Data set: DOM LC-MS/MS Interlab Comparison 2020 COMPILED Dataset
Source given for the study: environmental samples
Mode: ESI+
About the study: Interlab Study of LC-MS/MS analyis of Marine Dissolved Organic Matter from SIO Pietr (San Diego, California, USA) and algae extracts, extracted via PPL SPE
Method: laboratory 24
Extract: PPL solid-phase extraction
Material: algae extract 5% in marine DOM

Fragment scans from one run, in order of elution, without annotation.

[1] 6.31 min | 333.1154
over 30%: m/z 333.115
5 to 30%: m/z 80.948,217.068,230.126
up to 5%: m/z 149.906,235.895,248.832,268.184,274.115,322.792

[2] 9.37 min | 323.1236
over 30%: m/z 323.128
5 to 30%: m/z 189.091,217.086,231.102,259.096,277.104,291.134,305.101,305.115,305.150

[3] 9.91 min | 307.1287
over 30%: m/z 307.131
5 to 30%: m/z 140.071,201.091,243.101,247.108,261.110,275.102,275.139,289.119,289.156

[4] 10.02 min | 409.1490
over 30%: m/z 299.092,299.128,327.123,345.094,345.132,363.105,373.127,377.135,391.102,391.143

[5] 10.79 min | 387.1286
over 30%: m/z 86.097,217.087,245.081,263.092,291.087,305.103,309.097,323.111,351.106,369.119

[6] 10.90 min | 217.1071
over 30%: m/z 69.070,111.044,111.117,155.070,173.081,217.107
5 to 30%: m/z 89.060,129.055,188.154,199.097

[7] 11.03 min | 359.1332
over 30%: m/z 359.132
5 to 30%: m/z 100.076,217.086,219.102,235.133,263.091,279.123,279.207,295.117,341.122

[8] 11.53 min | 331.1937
over 30%: m/z 331.194
5 to 30%: m/z 98.984,109.065,163.076,169.086,173.133,285.111
up to 5%: m/z 93.070,107.086,121.065

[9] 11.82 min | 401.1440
over 30%: m/z 159.081,231.102,277.107,287.091,305.101,319.117,323.111,337.128,351.108,365.121

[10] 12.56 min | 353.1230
over 30%: m/z 229.086,247.096,275.091,289.107,289.143,307.117,317.138,335.112,335.147,353.119

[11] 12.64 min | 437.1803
over 30%: m/z 285.113,355.154,359.111,373.127,373.164,391.138,401.124,401.159,419.135,419.172

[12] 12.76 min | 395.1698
over 30%: m/z 257.117,303.121,313.143,331.118,331.154,349.127,359.148,377.123,377.160,395.175

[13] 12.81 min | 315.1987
over 30%: m/z 315.198
5 to 30%: m/z 165.091,177.091,205.086,219.102,227.106,237.113,251.128,269.117,297.132

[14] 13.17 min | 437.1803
over 30%: m/z 313.143,331.118,341.138,373.127,373.164,391.138,401.159,419.134,419.171,437.185

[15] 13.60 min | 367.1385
over 30%: m/z 261.112,275.128,289.107,303.123,303.159,321.133,331.154,349.128,349.164,367.136

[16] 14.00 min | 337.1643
over 30%: m/z 231.102,259.133,273.149,277.107,291.123,291.159,301.144,319.117,319.153,337.161

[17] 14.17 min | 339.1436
over 30%: m/z 201.091,215.107,233.117,261.112,275.128,279.123,293.138,307.117,321.133,339.142

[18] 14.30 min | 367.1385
over 30%: m/z 261.113,289.107,289.143,303.122,303.159,321.133,331.154,349.128,349.163,367.136

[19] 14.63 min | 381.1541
over 30%: m/z 215.107,257.117,275.128,303.123,317.139,317.175,345.169,349.127,363.143,381.152

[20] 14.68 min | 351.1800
over 30%: m/z 245.117,273.112,287.128,287.165,291.123,305.138,315.159,333.134,333.169,351.178

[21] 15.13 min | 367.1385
over 30%: m/z 261.113,275.127,289.107,289.143,303.159,307.153,317.138,331.154,349.164,367.135

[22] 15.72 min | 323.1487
over 30%: m/z 203.107,217.122,245.117,259.133,263.128,277.144,291.122,305.138,305.174,323.147

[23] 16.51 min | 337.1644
over 30%: m/z 217.122,235.133,259.133,287.128,305.138,319.154,337.162
5 to 30%: m/z 273.149,277.143,291.159

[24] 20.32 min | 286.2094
over 30%: m/z 236.173
5 to 30%: m/z 190.167,208.178,218.162,235.169,251.200,254.184,268.199,269.175,272.194

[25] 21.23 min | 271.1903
over 30%: m/z 95.086,161.133,171.117,175.148,253.180,271.188
5 to 30%: m/z 109.101,179.143,221.154,239.165

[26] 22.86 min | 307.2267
over 30%: m/z 275.201,307.225
5 to 30%: m/z 95.086,119.086,121.101,123.117,151.148,247.207,257.189,289.217

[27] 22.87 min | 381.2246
over 30%: m/z 381.225
5 to 30%: m/z 95.086,109.101,135.117,265.254,377.677
up to 5%: m/z 58.935,71.890,103.895,153.197

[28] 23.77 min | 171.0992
over 30%: m/z 171.099
5 to 30%: m/z 69.070,83.086,111.081,125.096,153.091
up to 5%: m/z 64.914,83.106,89.071,154.086

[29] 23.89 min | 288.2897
over 30%: m/z 288.290
5 to 30%: m/z 158.046,167.970,222.841,239.201,245.116,274.209

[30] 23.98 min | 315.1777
over 30%: m/z 315.178
5 to 30%: m/z 216.191,216.203,217.195
up to 5%: m/z 83.086,150.164,170.005,192.023,235.205,297.932
